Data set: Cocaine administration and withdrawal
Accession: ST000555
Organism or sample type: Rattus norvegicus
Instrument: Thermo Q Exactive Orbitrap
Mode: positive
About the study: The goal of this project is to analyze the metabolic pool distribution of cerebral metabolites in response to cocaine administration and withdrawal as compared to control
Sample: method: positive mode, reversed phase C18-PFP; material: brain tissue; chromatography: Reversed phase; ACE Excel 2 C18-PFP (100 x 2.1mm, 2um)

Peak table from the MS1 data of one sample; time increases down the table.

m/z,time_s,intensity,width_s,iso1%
624.6,167,4.6e4,3,-
613.0,167,4.4e4,3,47
803.6,167,4.0e4,3,-
714.3,167,3.1e4,3,-
733.4,167,3.0e4,2,-
745.7,167,2.4e4,3,-
371.1,167,4.8e4,2,-
213.0,167,4.0e4,6,-
882.0,167,3.6e4,2,72
648.2,167,3.5e4,6,-
803.8,167,3.4e4,9,-
873.6,167,3.2e4,3,-
459.1,167,3.1e4,3,-
749.3,167,2.8e4,3,-
546.2,167,2.7e4,4,-
92.5,167,2.5e4,6,-
545.8,168,6.8e4,2,-
522.0,168,6.8e4,3,-
869.3,168,5.4e4,3,-
563.8,168,4.9e4,4,-
340.3,168,4.6e4,2,-
393.3,168,4.4e4,2,-
430.3,168,4.4e4,2,32
982.7,168,4.2e4,2,-
486.3,168,3.7e4,4,-
767.8,168,3.3e4,4,-
229.1,168,3.1e4,2,-
511.2,168,2.9e4,3,-
863.9,168,2.8e4,2,-
868.5,168,2.8e4,2,-
550.4,168,9.9e4,2,-
698.4,168,9.7e4,3,-
574.6,168,9.5e4,3,21
896.9,168,6.8e4,4,53
605.6,168,4.8e4,3,-
523.8,168,4.6e4,2,-
454.3,168,4.4e4,3,-
205.0,168,4.3e4,11,-
817.6,168,3.6e4,4,-
636.6,168,3.5e4,5,-
402.2,168,3.1e4,2,-
802.9,168,2.6e4,2,-
315.2,168,2.6e4,2,-
873.0,168,2.6e4,4,-
734.3,168,2.5e4,5,-
697.8,169,8.1e4,3,-
768.6,169,5.4e4,3,-
532.5,169,4.7e4,4,-
605.3,169,4.3e4,4,42
835.3,169,4.1e4,2,-
762.1,169,4.0e4,2,-
556.6,169,3.8e4,3,-
981.1,169,3.8e4,3,-
614.8,169,3.3e4,3,-
332.1,169,3.0e4,4,-
660.9,169,2.9e4,6,-
559.9,169,2.9e4,4,-
486.7,169,2.6e4,4,-
512.6,169,2.4e4,5,-
852.6,169,9.6e4,1,-
206.9,169,7.4e4,3,-
573.8,169,4.6e4,3,-
339.3,169,4.1e4,3,-
664.7,169,4.1e4,4,-
276.2,169,4.0e4,2,32
809.7,169,3.7e4,4,-
556.2,169,3.6e4,5,-
971.7,169,3.5e4,4,-
896.1,169,3.0e4,5,-
866.9,169,2.8e4,2,-
568.7,169,2.8e4,8,-
321.0,169,2.7e4,2,-
796.8,169,2.7e4,5,-
495.2,169,2.6e4,3,-
208.1,169,2.5e4,11,-
509.5,169,6.4e4,4,-
333.2,169,4.1e4,3,-
759.4,169,3.6e4,5,-
741.8,169,3.3e4,5,-
764.7,169,3.1e4,5,48
736.3,169,2.8e4,7,-
980.7,169,2.6e4,4,-
551.2,169,2.4e4,6,-
399.3,170,6.1e4,2,-
271.1,170,5.5e4,2,-
846.7,170,4.2e4,3,-
622.2,170,3.3e4,4,-
853.0,170,7.4e4,2,-
538.4,170,5.6e4,4,-
484.7,170,4.1e4,2,-
693.9,170,4.0e4,5,-
716.9,170,2.9e4,6,-
806.1,170,2.8e4,2,-
772.1,170,2.7e4,4,57
397.3,170,2.5e4,3,-
475.9,171,5.1e4,2,-
829.7,171,3.4e4,4,-
774.8,171,3.4e4,2,-
845.5,171,3.1e4,7,-
623.3,171,2.6e4,2,-
